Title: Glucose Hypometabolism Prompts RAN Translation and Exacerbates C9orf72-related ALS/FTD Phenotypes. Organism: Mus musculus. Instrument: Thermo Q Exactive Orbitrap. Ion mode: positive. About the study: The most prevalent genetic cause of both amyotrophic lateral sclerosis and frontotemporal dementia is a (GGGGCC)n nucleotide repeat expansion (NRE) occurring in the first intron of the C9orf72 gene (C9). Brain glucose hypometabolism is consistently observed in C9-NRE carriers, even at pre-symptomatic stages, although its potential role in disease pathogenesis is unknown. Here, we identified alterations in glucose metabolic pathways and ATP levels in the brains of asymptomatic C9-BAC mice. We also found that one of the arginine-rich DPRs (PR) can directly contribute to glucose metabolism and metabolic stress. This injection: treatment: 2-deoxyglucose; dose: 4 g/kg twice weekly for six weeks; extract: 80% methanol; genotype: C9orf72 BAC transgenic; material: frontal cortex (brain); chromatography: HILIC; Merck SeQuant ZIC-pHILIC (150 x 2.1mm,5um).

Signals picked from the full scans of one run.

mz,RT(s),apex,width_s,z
120.065,454,4.1e4,26,-
113.047,454,3.8e4,5,-
376.156,455,4.4e5,12,1
199.080,455,1.2e5,11,-
146.060,455,1.0e5,15,-
136.086,455,7.4e4,11,-
282.048,455,7.3e4,12,-
208.132,455,6.3e4,24,-
375.104,455,4.9e4,15,-
149.059,455,3.5e4,22,-
249.060,455,3.4e4,9,-
95.060,456,5.6e5,75,1
302.145,456,3.6e5,10,1
204.133,456,2.8e5,15,-
150.051,456,9.0e4,7,-
236.148,456,7.8e4,14,-
245.089,456,5.8e4,12,-
128.953,456,5.6e4,12,-
251.184,456,5.4e4,33,-
304.174,456,3.9e4,11,-
224.185,456,3.9e4,14,-
398.138,458,3.9e5,12,1
158.081,458,2.5e5,11,-
222.004,458,1.5e5,20,-
330.162,458,1.4e5,16,-
172.116,458,9.5e4,34,-
194.022,458,7.7e4,7,-
174.112,458,7.3e4,41,-
194.102,458,6.2e4,16,-
104.992,458,6.2e4,22,-
169.097,458,6.1e4,22,-
159.091,458,6.1e4,15,-
146.117,458,5.8e4,21,-
307.146,458,5.8e4,14,-
174.148,458,5.6e4,16,-
240.065,458,4.7e4,22,-
156.101,458,3.6e4,7,-
279.079,458,3.6e4,9,-
376.143,458,3.5e4,7,-
188.128,459,2.2e5,14,1
189.073,459,1.8e5,12,-
309.137,459,1.2e5,22,-
208.063,459,9.5e4,12,-
244.079,459,9.1e4,14,-
144.080,459,6.1e4,17,-
124.112,459,5.6e4,31,-
137.065,459,5.5e4,31,-
111.091,459,5.3e4,26,-
117.065,459,4.5e4,14,-
289.052,459,4.3e4,5,-
270.057,459,3.6e4,6,-
166.051,459,3.4e4,19,-
104.053,460,3.8e5,11,-
268.103,460,2.3e5,21,1
102.055,460,1.3e5,76,-
385.254,460,1.2e5,17,-
204.086,460,8.9e4,21,-
246.079,460,8.1e4,10,-
191.084,460,7.8e4,10,-
329.128,460,7.2e4,14,-
139.086,460,6.3e4,24,-
239.102,460,6.1e4,9,-
129.065,460,5.7e4,26,-
137.107,460,5.3e4,25,-
210.112,460,4.9e4,11,-
233.914,460,4.9e4,17,-
239.138,460,4.1e4,6,-
218.033,460,3.6e4,16,-
211.112,461,1.6e5,10,-
224.112,461,1.2e5,16,-
144.065,461,1.2e5,32,-
204.994,461,9.1e4,64,-
181.096,461,8.2e4,20,-
135.027,461,7.7e4,9,-
227.138,461,6.2e4,26,-
165.102,461,6.0e4,23,-
160.108,461,5.2e4,15,-
175.107,461,4.5e4,15,-
84.057,461,3.6e4,28,-
448.188,463,1.4e5,9,-
143.081,463,8.3e4,26,-
385.074,463,6.7e4,5,-
235.912,463,4.9e4,10,-
185.092,463,4.3e4,26,-
231.097,463,3.8e4,5,-
194.084,463,3.7e4,26,-
161.070,463,3.3e4,15,-
189.123,464,1.7e5,13,-
190.107,464,1.1e5,21,-
271.074,464,8.4e4,25,-
195.112,464,6.9e4,11,-
318.162,464,5.8e4,9,-
186.185,464,5.7e4,32,-
157.133,464,4.6e4,37,-
371.150,465,3.6e5,23,-
283.139,465,2.5e5,10,-
438.173,465,2.3e5,29,-
329.620,465,1.3e5,11,-
100.112,465,9.9e4,56,-
165.113,465,6.5e4,28,-
122.060,465,6.1e4,25,-
206.991,465,5.8e4,34,-
186.075,465,5.4e4,31,-
508.170,465,5.2e4,16,-
230.093,465,4.6e4,7,-
168.065,466,1.9e5,23,-
262.175,466,1.6e5,10,-
264.153,466,1.3e5,16,-
149.071,466,7.5e4,31,-
219.079,466,5.0e4,6,-
103.069,466,4.3e4,17,-
167.053,468,4.4e5,25,-
129.102,468,2.0e5,12,-
231.133,468,1.3e5,11,-
289.136,468,1.0e5,22,-
389.344,468,8.7e4,11,-
836.366,468,8.7e4,6,-
167.081,468,8.3e4,38,-
106.065,468,7.5e4,15,-
344.159,468,6.7e4,16,-
136.112,468,6.6e4,52,-
207.158,468,5.9e4,13,-
244.056,469,3.0e5,19,-
205.120,469,2.7e5,13,-
278.193,469,1.7e5,10,-
205.083,469,1.6e5,11,-
350.172,469,1.5e5,18,-
145.063,469,1.4e5,12,-
172.152,469,1.3e5,82,-
734.318,469,1.0e5,10,-
180.101,469,1.0e5,36,-
318.136,469,9.5e4,6,-
203.102,469,9.1e4,10,-
153.102,469,7.6e4,37,-
156.138,469,7.1e4,36,-
145.058,469,6.1e4,6,-
133.080,469,4.7e4,10,-
428.173,470,3.9e5,16,2
288.202,470,2.4e5,20,-
198.123,470,2.0e5,11,-
416.190,470,1.9e5,16,1
148.060,470,1.7e5,14,-
296.109,470,1.5e5,7,-
185.021,470,8.3e4,34,-
196.096,470,7.8e4,13,-
194.061,470,7.1e4,12,-
226.074,470,6.1e4,12,-
216.089,470,6.1e4,12,-
162.098,471,2.5e5,13,-
148.042,471,1.5e5,16,-
287.094,471,1.0e5,24,-
188.061,471,8.7e4,11,-
553.264,471,8.7e4,16,-
635.278,471,8.4e4,20,-
89.059,471,7.2e4,53,-
230.138,471,6.1e4,11,-
375.209,471,5.7e4,11,-
613.296,472,2.3e5,12,-
161.107,472,2.0e5,30,-
176.128,472,1.6e5,14,-
632.270,472,1.1e5,10,-
283.115,472,3.6e4,18,-
205.091,474,5.0e5,14,1
134.069,474,4.1e5,16,-
145.077,474,3.1e5,10,-
817.393,474,3.1e5,12,1
157.071,474,2.4e5,18,-
205.086,474,2.2e5,14,-
227.064,474,1.1e5,24,-
243.046,474,9.0e4,12,-
145.097,474,8.2e4,21,-
179.063,474,7.9e4,23,-
337.168,474,7.7e4,10,-
439.211,474,4.8e4,12,-
282.110,474,3.6e4,8,-
188.077,475,2.7e5,14,-
224.579,475,2.1e5,12,-
205.122,475,1.8e5,14,-
150.077,475,1.3e5,20,-
407.183,475,1.2e5,10,-
334.182,475,9.3e4,10,-
245.064,475,8.7e4,18,-
205.183,475,7.0e4,12,-
507.168,476,3.1e5,23,-
205.125,476,1.6e5,18,-
530.222,476,9.7e4,14,-
398.157,476,7.6e4,14,-
219.097,476,6.7e4,12,-
145.060,476,5.9e4,19,-
227.101,477,2.7e5,26,-
227.067,477,1.6e5,25,-
155.081,477,1.4e5,43,-
113.107,477,1.2e5,19,-
218.101,477,4.6e4,13,-
281.148,477,4.6e4,19,-
131.089,478,1.8e5,11,-
218.107,478,1.2e5,10,-
141.102,478,9.7e4,20,-
151.075,478,8.4e4,18,-
276.125,478,8.2e4,8,-
